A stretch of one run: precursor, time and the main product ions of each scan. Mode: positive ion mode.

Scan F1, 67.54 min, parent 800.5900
167.0338 Th, 100
175.1329 Th, 19
168.0372 Th, 13
679.4607 Th, 8
737.5016 Th, 8
621.4185 Th, 8
505.3318 Th, 8
233.1740 Th, 7
563.3773 Th, 7
795.5397 Th, 6
447.2922 Th, 5
554.3702 Th, 5
279.1588 Th, 3
622.4219 Th, 2
389.2508 Th, 2
798.5559 Th, 2

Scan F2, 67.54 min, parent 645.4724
149.0233 Th, 100
175.1330 Th, 97
157.1223 Th, 41
233.1747 Th, 32
256.2632 Th, 28
621.4164 Th, 24
563.3762 Th, 23
447.2924 Th, 22
505.3327 Th, 21
389.2509 Th, 14
176.1364 Th, 11
413.2639 Th, 10
227.2006 Th, 9
622.4193 Th, 9
291.2163 Th, 8
448.2957 Th, 8
506.3369 Th, 8
167.0336 Th, 8
564.3798 Th, 7
159.1379 Th, 7
257.2675 Th, 4
257.1359 Th, 4

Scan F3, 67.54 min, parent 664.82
175.1329 Th, 100
495.2657 Th, 93
359.0283 Th, 60
157.1223 Th, 44
439.2029 Th, 35
496.2687 Th, 35
233.1744 Th, 32
621.4207 Th, 19
551.3272 Th, 16
447.2934 Th, 15
440.2081 Th, 13
149.0234 Th, 13
505.3335 Th, 12
227.2009 Th, 12
239.0949 Th, 11
563.3762 Th, 11
299.0616 Th, 11
291.2159 Th, 10
389.2498 Th, 10
225.0425 Th, 10
552.3303 Th, 9
159.1379 Th, 8

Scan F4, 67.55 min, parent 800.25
167.0338 Th, 100
175.1329 Th, 14
168.0374 Th, 10
233.1751 Th, 7
679.4607 Th, 6
737.5026 Th, 5
563.3759 Th, 5
621.4196 Th, 5
447.2925 Th, 4
797.5508 Th, 4
505.3351 Th, 2
279.1582 Th, 2
795.5461 Th, 2
796.5574 Th, 2
389.2496 Th, 2

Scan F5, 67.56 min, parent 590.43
175.1328 Th, 100
413.2655 Th, 91
233.1744 Th, 35
414.2702 Th, 31
291.2344 Th, 22
301.1411 Th, 20
247.2050 Th, 12
176.1357 Th, 12
309.2014 Th, 11
312.3255 Th, 7
165.0910 Th, 6
321.1682 Th, 6
389.2519 Th, 6
167.0339 Th, 5
588.4615 Th, 4
285.0101 Th, 4
177.1119 Th, 4
282.2785 Th, 4
438.2806 Th, 4
251.1856 Th, 4
367.2680 Th, 3
415.2705 Th, 3

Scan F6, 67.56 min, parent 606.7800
175.1328 Th, 100
157.1223 Th, 62
233.1746 Th, 35
133.0859 Th, 32
217.1046 Th, 29
285.0093 Th, 23
149.0237 Th, 19
447.2929 Th, 17
563.3754 Th, 15
355.0701 Th, 15
505.3337 Th, 12
359.0270 Th, 11
389.2487 Th, 11
130.1590 Th, 10
215.1254 Th, 9
176.1364 Th, 8
299.0623 Th, 8
367.2684 Th, 5
309.2273 Th, 5
227.2009 Th, 5
174.9918 Th, 4
177.1123 Th, 4

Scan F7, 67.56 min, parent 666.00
175.1329 Th, 100
359.0284 Th, 88
505.3343 Th, 63
447.2928 Th, 62
621.4183 Th, 56
389.2503 Th, 55
495.2659 Th, 50
563.3772 Th, 46
157.1223 Th, 45
233.1745 Th, 41
496.2669 Th, 38
149.0236 Th, 26
439.2032 Th, 23
360.0271 Th, 19
225.0426 Th, 18
331.2089 Th, 18
227.2006 Th, 18
313.1985 Th, 17
285.0088 Th, 16
663.4467 Th, 16
561.3588 Th, 14
564.3807 Th, 14

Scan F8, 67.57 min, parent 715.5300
227.2004 Th, 100
175.1329 Th, 67
149.0233 Th, 62
233.1746 Th, 34
157.1223 Th, 29
505.3343 Th, 17
621.4188 Th, 15
679.4586 Th, 15
563.3759 Th, 14
447.2924 Th, 13
228.2039 Th, 11
389.2513 Th, 9
176.1360 Th, 7
159.1381 Th, 7
291.2165 Th, 7
167.0340 Th, 6
680.4623 Th, 6
150.0265 Th, 5
251.1851 Th, 5
413.2645 Th, 5
177.0554 Th, 5
331.2088 Th, 4

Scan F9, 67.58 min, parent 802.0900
413.2658 Th, 100
301.1406 Th, 25
414.2695 Th, 10
167.0339 Th, 6
189.0160 Th, 4
175.1329 Th, 3
171.0051 Th, 3

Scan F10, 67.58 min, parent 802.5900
413.2658 Th, 100
301.1406 Th, 28
414.2691 Th, 20
189.0156 Th, 5
302.1436 Th, 4
171.0050 Th, 3

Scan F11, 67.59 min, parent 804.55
413.2658 Th, 100
414.2690 Th, 33
301.1406 Th, 31
302.1441 Th, 7
189.0157 Th, 6
415.2716 Th, 5
171.0051 Th, 3
802.8851 Th, 3
175.1328 Th, 3

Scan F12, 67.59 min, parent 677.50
175.1328 Th, 100
288.2893 Th, 48
157.1222 Th, 43
233.1745 Th, 42
149.0232 Th, 36
621.4182 Th, 22
393.2971 Th, 21
447.2918 Th, 20
505.3337 Th, 19
563.3756 Th, 18
389.2505 Th, 12
176.1362 Th, 11
247.2061 Th, 9
150.0269 Th, 8
278.2833 Th, 8
159.1378 Th, 8
622.4215 Th, 7
284.2951 Th, 7
234.1778 Th, 7
291.2298 Th, 7
675.5067 Th, 6
289.2928 Th, 6

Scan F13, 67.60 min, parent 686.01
149.0234 Th, 100
175.1329 Th, 71
446.3838 Th, 38
359.0280 Th, 33
679.4603 Th, 29
157.1224 Th, 28
233.1746 Th, 28
447.2925 Th, 26
621.4183 Th, 25
505.3338 Th, 25
563.3761 Th, 24
460.3582 Th, 24
285.0091 Th, 22
389.2513 Th, 19
355.0695 Th, 15
684.4396 Th, 14
360.0287 Th, 14
683.4360 Th, 14
447.3878 Th, 13
299.0614 Th, 13
442.3517 Th, 12
167.0340 Th, 12

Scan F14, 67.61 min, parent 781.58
393.2972 Th, 100
413.2659 Th, 43
175.1329 Th, 29
737.5002 Th, 15
679.4611 Th, 15
621.4196 Th, 13
505.3344 Th, 13
563.3780 Th, 13
447.2923 Th, 12
233.1746 Th, 12
301.1409 Th, 11
389.2503 Th, 9
738.5048 Th, 4
467.3067 Th, 4
554.3724 Th, 4
331.2086 Th, 4
438.2882 Th, 4
281.1718 Th, 3
680.4629 Th, 3
227.2003 Th, 3
176.1364 Th, 3
429.2812 Th, 3

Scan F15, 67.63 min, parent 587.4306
227.2005 Th, 100
228.2043 Th, 95
413.2662 Th, 85
175.1330 Th, 74
130.1590 Th, 57
157.1225 Th, 40
313.2719 Th, 30
149.0232 Th, 26
233.1745 Th, 26
505.3326 Th, 23
301.1400 Th, 22
447.2924 Th, 20
422.8016 Th, 18
199.1686 Th, 16
563.3744 Th, 14
144.1743 Th, 9
133.0860 Th, 8
551.5040 Th, 7
552.5032 Th, 6
229.2056 Th, 6
564.3876 Th, 5
389.2506 Th, 5

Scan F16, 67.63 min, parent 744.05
413.2660 Th, 100
184.0734 Th, 82
175.1330 Th, 66
299.0615 Th, 49
737.5027 Th, 32
414.2696 Th, 30
157.1224 Th, 29
233.1749 Th, 27
301.1411 Th, 26
679.4591 Th, 25
300.0621 Th, 24
621.4190 Th, 23
359.0284 Th, 22
505.3352 Th, 21
447.2928 Th, 21
285.0091 Th, 20
563.3769 Th, 20
389.2510 Th, 18
227.2010 Th, 17
301.0594 Th, 16
355.0694 Th, 15
738.5065 Th, 14

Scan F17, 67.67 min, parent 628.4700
227.2005 Th, 100
175.1329 Th, 20
149.0234 Th, 20
228.2038 Th, 16
157.1224 Th, 11
233.1746 Th, 7
422.8029 Th, 4
505.3347 Th, 4
621.4183 Th, 4
447.2912 Th, 4
389.2508 Th, 3
563.3758 Th, 3
167.0340 Th, 2
285.0097 Th, 2
299.0620 Th, 2
176.1362 Th, 2
150.0269 Th, 2

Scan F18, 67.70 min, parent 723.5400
175.1330 Th, 100
721.4723 Th, 84
447.2932 Th, 51
679.4612 Th, 50
505.3349 Th, 48
621.4194 Th, 48
563.3776 Th, 46
157.1225 Th, 44
413.2669 Th, 41
233.1749 Th, 40
389.2503 Th, 38
184.0735 Th, 28
393.2964 Th, 19
495.2643 Th, 16
680.4700 Th, 15
467.3039 Th, 14
438.2861 Th, 14
247.2056 Th, 13
622.4197 Th, 12
331.2092 Th, 12
525.3492 Th, 12
414.2681 Th, 12

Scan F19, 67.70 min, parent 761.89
184.0734 Th, 100
227.2005 Th, 97
175.1330 Th, 88
393.2972 Th, 69
737.5013 Th, 52
679.4605 Th, 50
621.4185 Th, 43
233.1748 Th, 42
447.2927 Th, 40
563.3770 Th, 38
505.3349 Th, 38
157.1225 Th, 36
389.2502 Th, 28
738.5062 Th, 24
299.0617 Th, 19
680.4627 Th, 19
228.2042 Th, 17
496.3288 Th, 15
525.3502 Th, 14
622.4210 Th, 13
438.2868 Th, 13
467.3082 Th, 13

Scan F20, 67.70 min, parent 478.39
133.0860 Th, 100
149.0234 Th, 56
177.1122 Th, 17
227.2008 Th, 12
134.0891 Th, 9
167.0336 Th, 6
299.0604 Th, 5
131.0704 Th, 5
117.0911 Th, 5
130.1587 Th, 3
116.1434 Th, 3
178.1152 Th, 3
177.0883 Th, 3
223.0631 Th, 3

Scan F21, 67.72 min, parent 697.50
413.2661 Th, 100
447.2925 Th, 71
505.3351 Th, 54
309.2026 Th, 51
621.4187 Th, 51
389.2510 Th, 51
175.1329 Th, 50
563.3766 Th, 49
679.4603 Th, 42
308.0920 Th, 38
414.2689 Th, 36
301.1410 Th, 33
149.0233 Th, 27
233.1747 Th, 25
474.3750 Th, 24
227.2004 Th, 22
157.1224 Th, 21
622.4206 Th, 18
331.2083 Th, 16
564.3806 Th, 16
680.4615 Th, 16
506.3383 Th, 16

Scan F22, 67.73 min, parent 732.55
184.0733 Th, 100
175.1329 Th, 34
730.0026 Th, 17
233.1747 Th, 13
157.1223 Th, 11
730.5035 Th, 8
340.3575 Th, 7
679.4600 Th, 6
621.4125 Th, 5
563.3755 Th, 5
505.3365 Th, 5
447.2933 Th, 4
291.2163 Th, 4
176.1363 Th, 3
389.2498 Th, 3
179.1066 Th, 3
185.0764 Th, 2
159.1381 Th, 2
234.1779 Th, 2
341.3609 Th, 2
680.4642 Th, 2

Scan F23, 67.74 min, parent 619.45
175.1329 Th, 100
157.1223 Th, 50
233.1743 Th, 36
149.0234 Th, 32
228.2320 Th, 27
505.3345 Th, 18
563.3752 Th, 18
239.1070 Th, 18
447.2943 Th, 17
229.1410 Th, 13
312.3249 Th, 11
227.2004 Th, 11
389.2508 Th, 10
133.0860 Th, 10
176.1362 Th, 10
159.1378 Th, 9
291.2168 Th, 8
230.2476 Th, 7
340.3566 Th, 7
309.2270 Th, 6
477.8216 Th, 6
413.2664 Th, 6

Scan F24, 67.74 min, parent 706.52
233.1743 Th, 100
227.2005 Th, 68
316.3209 Th, 63
679.4579 Th, 33
505.3360 Th, 33
447.2942 Th, 31
312.3259 Th, 25
313.3290 Th, 25
309.2285 Th, 22
409.2655 Th, 22
621.4169 Th, 21
389.2497 Th, 20
291.2162 Th, 20
467.3063 Th, 19
563.3758 Th, 19
496.3285 Th, 19
234.1780 Th, 17
438.2874 Th, 16
317.3237 Th, 15
251.1856 Th, 14
525.3505 Th, 13
496.8289 Th, 12

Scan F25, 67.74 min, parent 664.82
175.1328 Th, 100
495.2654 Th, 78
359.0280 Th, 46
157.1223 Th, 43
233.1744 Th, 35
496.2692 Th, 30
439.2024 Th, 30
621.4190 Th, 22
505.3362 Th, 19
563.3771 Th, 19
447.2927 Th, 17
149.0234 Th, 16
389.2492 Th, 13
176.1366 Th, 11
551.3275 Th, 11
227.2003 Th, 11
285.0085 Th, 10
291.2141 Th, 10
440.2056 Th, 9
225.0421 Th, 9
622.4252 Th, 8
251.1852 Th, 8

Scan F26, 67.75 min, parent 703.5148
312.3257 Th, 100
149.0233 Th, 65
175.1329 Th, 46
313.3291 Th, 28
233.1746 Th, 19
157.1223 Th, 18
679.4592 Th, 16
621.4183 Th, 15
505.3342 Th, 15
563.3760 Th, 14
447.2922 Th, 13
150.0267 Th, 10
227.2002 Th, 10
389.2509 Th, 8
622.4203 Th, 6
167.0339 Th, 6
680.4625 Th, 6
176.1362 Th, 5
506.3357 Th, 4
314.3363 Th, 4
159.1381 Th, 4
313.1980 Th, 4

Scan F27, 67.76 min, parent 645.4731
149.0234 Th, 100
175.1330 Th, 91
157.1225 Th, 39
233.1744 Th, 37
505.3353 Th, 28
256.2636 Th, 28
447.2914 Th, 26
621.4171 Th, 25
563.3762 Th, 25
389.2492 Th, 20
413.2654 Th, 14
227.2004 Th, 11
622.4277 Th, 11
167.0337 Th, 11
176.1365 Th, 9
291.2156 Th, 9
331.2084 Th, 8
159.1378 Th, 8
564.3766 Th, 7
253.1404 Th, 7
150.0270 Th, 7
467.3085 Th, 6

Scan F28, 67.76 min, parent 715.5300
227.2005 Th, 100
175.1329 Th, 69
149.0234 Th, 65
157.1223 Th, 32
233.1747 Th, 30
563.3771 Th, 15
447.2930 Th, 13
505.3350 Th, 13
679.4613 Th, 13
621.4202 Th, 13
228.2042 Th, 11
389.2516 Th, 9
159.1382 Th, 8
167.0339 Th, 8
176.1360 Th, 7
291.2153 Th, 7
413.2665 Th, 7
150.0261 Th, 6
367.2683 Th, 6
680.4636 Th, 5
177.0547 Th, 5
309.2267 Th, 5

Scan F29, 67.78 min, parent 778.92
175.1329 Th, 100
167.0338 Th, 62
679.4597 Th, 61
737.5020 Th, 56
621.4178 Th, 52
563.3770 Th, 51
505.3340 Th, 51
233.1743 Th, 47
447.2920 Th, 41
389.2508 Th, 37
680.4661 Th, 22
738.5025 Th, 21
622.4235 Th, 20
564.3771 Th, 18
227.2004 Th, 16
241.1794 Th, 15
291.2156 Th, 15
259.1904 Th, 13
448.2952 Th, 13
506.3354 Th, 12
176.1358 Th, 11
331.2079 Th, 9

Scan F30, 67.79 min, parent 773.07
413.2661 Th, 100
175.1330 Th, 64
383.2039 Th, 41
414.2693 Th, 33
233.1747 Th, 28
301.1411 Th, 26
771.4868 Th, 22
737.5042 Th, 16
563.3760 Th, 14
447.2928 Th, 14
679.4586 Th, 14
621.4189 Th, 13
505.3348 Th, 12
184.0733 Th, 11
384.2061 Th, 8
389.2505 Th, 8
291.2169 Th, 7
176.1363 Th, 7
383.3098 Th, 6
415.2740 Th, 6
189.0154 Th, 5
302.1432 Th, 4

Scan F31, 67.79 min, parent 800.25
167.0338 Th, 100
175.1328 Th, 17
168.0372 Th, 11
795.5432 Th, 8
737.5017 Th, 8
233.1751 Th, 7
505.3334 Th, 6
679.4590 Th, 6
621.4172 Th, 6
447.2917 Th, 6
563.3766 Th, 5
389.2517 Th, 5
797.5497 Th, 5
279.1595 Th, 3
622.4211 Th, 3
738.5063 Th, 3
796.5461 Th, 3
798.5476 Th, 3
680.4598 Th, 3
467.3102 Th, 2

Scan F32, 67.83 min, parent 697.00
413.2660 Th, 100
447.2925 Th, 82
505.3339 Th, 72
389.2510 Th, 67
563.3765 Th, 65
621.4182 Th, 61
175.1329 Th, 58
149.0233 Th, 51
679.4612 Th, 50
308.0919 Th, 36
233.1746 Th, 32
414.2683 Th, 30
301.1406 Th, 28
157.1222 Th, 27
331.2099 Th, 26
506.3379 Th, 22
309.2010 Th, 22
622.4200 Th, 22
448.2949 Th, 20
680.4662 Th, 19
474.3775 Th, 19
313.1989 Th, 18

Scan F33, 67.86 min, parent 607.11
175.1329 Th, 100
157.1224 Th, 47
217.1045 Th, 42
233.1745 Th, 37
133.0860 Th, 32
285.0094 Th, 22
563.3763 Th, 18
505.3347 Th, 18
447.2924 Th, 18
355.0686 Th, 16
149.0236 Th, 16
389.2503 Th, 15
605.3926 Th, 15
265.9614 Th, 13
359.0287 Th, 11
176.1364 Th, 10
159.1378 Th, 9
291.2162 Th, 8
299.0619 Th, 8
130.1592 Th, 8
215.1256 Th, 8
309.2273 Th, 7

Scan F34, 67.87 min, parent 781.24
393.2972 Th, 100
175.1330 Th, 53
413.2661 Th, 45
233.1747 Th, 23
679.4596 Th, 14
737.5016 Th, 14
301.1407 Th, 12
505.3337 Th, 12
621.4188 Th, 12
563.3781 Th, 12
447.2924 Th, 11
389.2512 Th, 9
167.0340 Th, 8
227.2006 Th, 8
738.5025 Th, 7
291.2164 Th, 6
176.1360 Th, 5
680.4659 Th, 5
622.4195 Th, 4
309.2265 Th, 4
367.2676 Th, 4
564.3776 Th, 4

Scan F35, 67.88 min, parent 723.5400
175.1329 Th, 100
679.4602 Th, 60
447.2927 Th, 56
621.4177 Th, 54
563.3768 Th, 53
505.3342 Th, 50
157.1223 Th, 44
389.2505 Th, 43
233.1745 Th, 41
721.4717 Th, 33
413.2665 Th, 21
184.0735 Th, 17
680.4630 Th, 17
622.4218 Th, 16
409.2666 Th, 15
331.2092 Th, 15
467.3080 Th, 15
525.3508 Th, 13
313.1985 Th, 13
554.3697 Th, 13
496.3294 Th, 12
438.2866 Th, 12

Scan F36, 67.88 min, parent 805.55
413.2659 Th, 100
414.2689 Th, 36
301.1407 Th, 31
302.1441 Th, 8
415.2720 Th, 6
189.0158 Th, 5
171.0053 Th, 3
803.2205 Th, 3
227.2003 Th, 3
175.1329 Th, 3
803.5599 Th, 2

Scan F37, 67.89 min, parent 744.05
413.2658 Th, 100
184.0733 Th, 71
175.1328 Th, 44
679.4590 Th, 32
414.2694 Th, 31
737.5016 Th, 30
299.0609 Th, 28
505.3331 Th, 26
447.2922 Th, 25
563.3763 Th, 25
621.4174 Th, 25
301.1409 Th, 24
389.2506 Th, 21
233.1745 Th, 20
157.1222 Th, 19
738.5032 Th, 14
496.3297 Th, 14
680.4634 Th, 14
300.0622 Th, 14
409.2672 Th, 13
525.3497 Th, 12
467.3073 Th, 12

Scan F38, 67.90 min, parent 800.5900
167.0338 Th, 100
175.1332 Th, 20
795.5424 Th, 19
679.4598 Th, 17
621.4231 Th, 13
505.3326 Th, 13
737.5031 Th, 13
168.0372 Th, 13
563.3773 Th, 12
389.2507 Th, 10
796.5459 Th, 9
447.2919 Th, 9
233.1751 Th, 9
413.2653 Th, 6
554.3708 Th, 6
438.2876 Th, 5
525.3519 Th, 5
496.3277 Th, 5
680.4597 Th, 3
525.8513 Th, 3
564.3802 Th, 3
331.2061 Th, 3

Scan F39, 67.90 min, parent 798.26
167.0338 Th, 100
796.5461 Th, 35
795.5431 Th, 28
168.0370 Th, 8
175.1331 Th, 8
737.4980 Th, 6
563.3763 Th, 5
679.4604 Th, 5
279.1588 Th, 5
621.4202 Th, 4
505.3343 Th, 4
447.2906 Th, 4
233.1744 Th, 4

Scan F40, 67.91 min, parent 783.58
393.2970 Th, 100
413.2654 Th, 47
394.3006 Th, 26
447.2921 Th, 16
414.2692 Th, 14
505.3340 Th, 13
621.4177 Th, 12
679.4585 Th, 11
563.3754 Th, 11
737.5027 Th, 11
389.2516 Th, 11
301.1410 Th, 11
175.1329 Th, 10
233.1742 Th, 5
622.4250 Th, 5
506.3394 Th, 5
680.4648 Th, 4
738.5003 Th, 4
281.1714 Th, 4
564.3782 Th, 4
313.1967 Th, 3
395.3021 Th, 3

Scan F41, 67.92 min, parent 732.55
184.0733 Th, 100
175.1329 Th, 39
233.1745 Th, 17
730.0007 Th, 13
157.1223 Th, 12
340.3572 Th, 10
730.5063 Th, 9
679.4601 Th, 6
179.1064 Th, 6
563.3786 Th, 5
505.3369 Th, 4
159.1382 Th, 4
621.4171 Th, 4
447.2938 Th, 4
389.2510 Th, 4
291.2159 Th, 4
174.9923 Th, 3
341.3594 Th, 3
176.1361 Th, 3
341.2662 Th, 3
173.1173 Th, 3
413.2663 Th, 2

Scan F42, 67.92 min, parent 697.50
175.1328 Th, 100
413.2656 Th, 99
447.2922 Th, 70
505.3343 Th, 68
563.3763 Th, 62
389.2503 Th, 62
679.4596 Th, 60
621.4185 Th, 60
309.2017 Th, 58
233.1747 Th, 43
308.0922 Th, 43
157.1223 Th, 38
149.0233 Th, 37
227.2005 Th, 36
474.3762 Th, 28
414.2689 Th, 28
331.2090 Th, 24
301.1411 Th, 23
564.3810 Th, 22
506.3372 Th, 21
460.4005 Th, 19
622.4214 Th, 19

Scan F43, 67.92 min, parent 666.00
175.1329 Th, 100
447.2916 Th, 88
563.3765 Th, 78
505.3331 Th, 71
389.2513 Th, 70
621.4182 Th, 62
157.1223 Th, 54
359.0281 Th, 47
495.2644 Th, 44
233.1741 Th, 40
496.2684 Th, 30
149.0231 Th, 24
439.2019 Th, 23
313.1961 Th, 21
663.4446 Th, 19
331.2087 Th, 19
622.4177 Th, 17
664.4473 Th, 17
561.3607 Th, 16
497.2690 Th, 14
371.2395 Th, 13
360.0293 Th, 13

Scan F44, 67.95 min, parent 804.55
413.2659 Th, 100
414.2693 Th, 32
301.1406 Th, 30
302.1443 Th, 6
189.0158 Th, 5
175.1330 Th, 4
415.2732 Th, 4
171.0052 Th, 3
227.2004 Th, 2
233.1749 Th, 2

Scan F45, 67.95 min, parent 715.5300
227.2005 Th, 100
175.1330 Th, 45
149.0234 Th, 29
233.1747 Th, 20
157.1224 Th, 18
447.2926 Th, 18
505.3342 Th, 17
679.4609 Th, 14
563.3768 Th, 14
621.4174 Th, 14
389.2506 Th, 12
228.2037 Th, 12
680.4634 Th, 5
622.4194 Th, 5
176.1363 Th, 5
159.1378 Th, 5
291.2163 Th, 4
413.2658 Th, 4
309.2267 Th, 4
331.2086 Th, 4
251.1848 Th, 3
506.3392 Th, 3

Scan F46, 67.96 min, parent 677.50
175.1329 Th, 100
157.1224 Th, 41
233.1748 Th, 40
149.0233 Th, 39
288.2896 Th, 35
621.4180 Th, 23
563.3790 Th, 22
447.2910 Th, 19
505.3337 Th, 19
393.2965 Th, 15
389.2516 Th, 13
247.2055 Th, 11
176.1363 Th, 9
159.1378 Th, 8
622.4199 Th, 6
506.3388 Th, 6
150.0267 Th, 6
289.2929 Th, 6
448.2978 Th, 6
234.1778 Th, 6
173.1173 Th, 5
675.4989 Th, 5

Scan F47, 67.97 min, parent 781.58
393.2973 Th, 100
413.2660 Th, 49
175.1329 Th, 24
679.4609 Th, 15
621.4184 Th, 13
447.2922 Th, 13
737.5023 Th, 13
563.3772 Th, 13
505.3347 Th, 12
233.1745 Th, 11
301.1406 Th, 11
389.2501 Th, 9
281.1715 Th, 4
738.5023 Th, 4
331.2092 Th, 4
438.2862 Th, 4
496.3291 Th, 4
467.3083 Th, 4
680.4651 Th, 3
167.0342 Th, 3
409.2664 Th, 3
554.3707 Th, 3

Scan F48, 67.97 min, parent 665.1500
175.1328 Th, 100
495.2653 Th, 72
359.0283 Th, 44
157.1223 Th, 41
233.1744 Th, 40
439.2029 Th, 33
496.2683 Th, 32
663.4365 Th, 32
505.3349 Th, 26
621.4166 Th, 26
447.2923 Th, 26
563.3766 Th, 20
389.2507 Th, 20
149.0234 Th, 18
227.2008 Th, 14
285.0096 Th, 11
176.1365 Th, 10
440.2049 Th, 9
551.3242 Th, 9
159.1382 Th, 9
438.2875 Th, 8
409.2669 Th, 8

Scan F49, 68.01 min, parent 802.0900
413.2661 Th, 100
301.1408 Th, 26
414.2693 Th, 12
189.0159 Th, 4
167.0340 Th, 3
171.0052 Th, 3
302.1445 Th, 2

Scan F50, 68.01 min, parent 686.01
149.0234 Th, 100
175.1330 Th, 95
446.3839 Th, 43
157.1224 Th, 43
233.1747 Th, 37
359.0279 Th, 28
460.3587 Th, 25
563.3773 Th, 24
679.4607 Th, 23
447.2934 Th, 21
621.4186 Th, 21
505.3335 Th, 20
285.0095 Th, 17
389.2513 Th, 16
355.0699 Th, 14
167.0340 Th, 12
360.0281 Th, 12
442.3525 Th, 11
447.3892 Th, 11
684.4402 Th, 11
236.1490 Th, 11
176.1365 Th, 11

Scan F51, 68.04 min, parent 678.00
175.1329 Th, 100
288.2895 Th, 57
495.2656 Th, 51
157.1223 Th, 48
233.1747 Th, 42
149.0234 Th, 40
551.3277 Th, 26
621.4163 Th, 22
563.3755 Th, 21
505.3327 Th, 20
447.2931 Th, 20
393.2982 Th, 17
247.2044 Th, 14
389.2501 Th, 13
289.2926 Th, 13
176.1363 Th, 12
159.1378 Th, 10
150.0269 Th, 9
291.2296 Th, 9
622.4229 Th, 8
564.3775 Th, 8
234.1777 Th, 7

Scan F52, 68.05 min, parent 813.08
175.1328 Th, 100
621.4183 Th, 93
563.3768 Th, 92
737.5018 Th, 90
505.3351 Th, 89
447.2920 Th, 86
679.4591 Th, 84
795.5436 Th, 71
389.2502 Th, 68
233.1746 Th, 50
796.5464 Th, 34
738.5037 Th, 34
680.4626 Th, 32
622.4194 Th, 32
331.2092 Th, 29
564.3826 Th, 26
448.2965 Th, 23
506.3366 Th, 23
299.0609 Th, 21
371.2394 Th, 17
313.1979 Th, 16
429.2827 Th, 16

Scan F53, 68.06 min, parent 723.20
175.1328 Th, 100
157.1223 Th, 52
721.4704 Th, 51
679.4595 Th, 50
621.4178 Th, 49
447.2926 Th, 48
233.1745 Th, 47
505.3345 Th, 46
563.3755 Th, 41
389.2507 Th, 36
184.0733 Th, 34
413.2661 Th, 31
438.2874 Th, 22
680.4641 Th, 19
496.3287 Th, 19
409.2661 Th, 17
622.4217 Th, 16
467.3085 Th, 16
525.3494 Th, 15
393.2962 Th, 14
331.2102 Th, 14
564.3789 Th, 14

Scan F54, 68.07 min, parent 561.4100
171.0992 Th, 100
413.2660 Th, 86
172.0939 Th, 80
117.0913 Th, 37
173.0784 Th, 29
301.1407 Th, 23
175.1328 Th, 22
149.0233 Th, 15
157.1224 Th, 13
414.2691 Th, 9
282.2782 Th, 8
144.1746 Th, 7
233.1745 Th, 6
561.4055 Th, 6
247.2414 Th, 5
175.0754 Th, 5
423.8310 Th, 5
133.0861 Th, 4
171.1483 Th, 4
173.0978 Th, 4
118.0947 Th, 4
189.0158 Th, 4

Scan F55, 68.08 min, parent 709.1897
175.1329 Th, 100
233.1741 Th, 46
707.4830 Th, 44
227.2004 Th, 42
157.1223 Th, 38
149.0233 Th, 21
706.8164 Th, 18
679.4595 Th, 17
621.4173 Th, 15
447.2930 Th, 14
505.3326 Th, 14
563.3755 Th, 14
413.2645 Th, 13
320.2555 Th, 13
184.0731 Th, 13
291.2164 Th, 13
176.1362 Th, 11
707.1485 Th, 11
278.2845 Th, 11
159.1381 Th, 10
389.2507 Th, 9
228.2045 Th, 7

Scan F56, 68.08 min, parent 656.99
175.1329 Th, 100
227.2005 Th, 91
233.1748 Th, 49
157.1224 Th, 47
621.4172 Th, 26
447.2925 Th, 24
563.3751 Th, 24
505.3316 Th, 22
149.0229 Th, 19
655.3321 Th, 16
389.2497 Th, 14
413.2659 Th, 14
228.2035 Th, 10
176.1361 Th, 9
291.2156 Th, 9
331.2085 Th, 8
301.1405 Th, 8
266.1726 Th, 8
159.1380 Th, 8
619.3998 Th, 5
582.2490 Th, 5
367.2684 Th, 5

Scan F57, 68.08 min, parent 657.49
175.1329 Th, 100
227.2005 Th, 71
157.1223 Th, 52
233.1747 Th, 42
447.2925 Th, 32
621.4194 Th, 29
505.3348 Th, 27
563.3755 Th, 26
389.2504 Th, 22
413.2665 Th, 15
149.0232 Th, 14
159.1378 Th, 12
228.2041 Th, 11
176.1363 Th, 10
291.2161 Th, 8
331.2090 Th, 8
564.3804 Th, 8
506.3353 Th, 7
622.4185 Th, 7
367.2679 Th, 7
251.1846 Th, 6
448.2956 Th, 6

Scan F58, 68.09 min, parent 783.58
393.2971 Th, 100
413.2661 Th, 46
394.3006 Th, 28
447.2921 Th, 19
621.4182 Th, 18
563.3766 Th, 18
679.4588 Th, 17
505.3341 Th, 17
737.5022 Th, 16
389.2504 Th, 16
175.1328 Th, 14
414.2688 Th, 12
301.1406 Th, 12
680.4647 Th, 9
233.1747 Th, 7
738.5027 Th, 6
564.3778 Th, 6
622.4218 Th, 6
506.3396 Th, 5
331.2086 Th, 5
313.1972 Th, 4
448.2953 Th, 4

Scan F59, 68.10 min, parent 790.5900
175.1329 Th, 100
788.0418 Th, 83
233.1746 Th, 45
788.5429 Th, 39
737.5027 Th, 28
413.2662 Th, 19
227.2005 Th, 19
679.4600 Th, 18
447.2940 Th, 15
505.3332 Th, 15
184.0732 Th, 14
621.4200 Th, 14
563.3739 Th, 14
787.5485 Th, 10
389.2491 Th, 10
789.0447 Th, 10
758.0197 Th, 9
176.1362 Th, 9
738.5034 Th, 8
301.1407 Th, 8
291.2164 Th, 8
399.3079 Th, 8

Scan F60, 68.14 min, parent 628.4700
227.2004 Th, 100
149.0233 Th, 17
228.2039 Th, 15
175.1328 Th, 10
422.8036 Th, 5
157.1223 Th, 5
447.2920 Th, 4
413.2644 Th, 4
389.2510 Th, 4
505.3338 Th, 4
233.1746 Th, 4
563.3780 Th, 4
621.4183 Th, 3
167.0339 Th, 3

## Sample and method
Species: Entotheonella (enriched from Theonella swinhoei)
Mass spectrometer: Q Exactive
Preparation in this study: Whole sponge extracts and extracts of Entotheonella-enriched cell fractions from differential centrifugation; UPLC-MS/MS or nanoLC-MS/MS on a Q Exactive.
Data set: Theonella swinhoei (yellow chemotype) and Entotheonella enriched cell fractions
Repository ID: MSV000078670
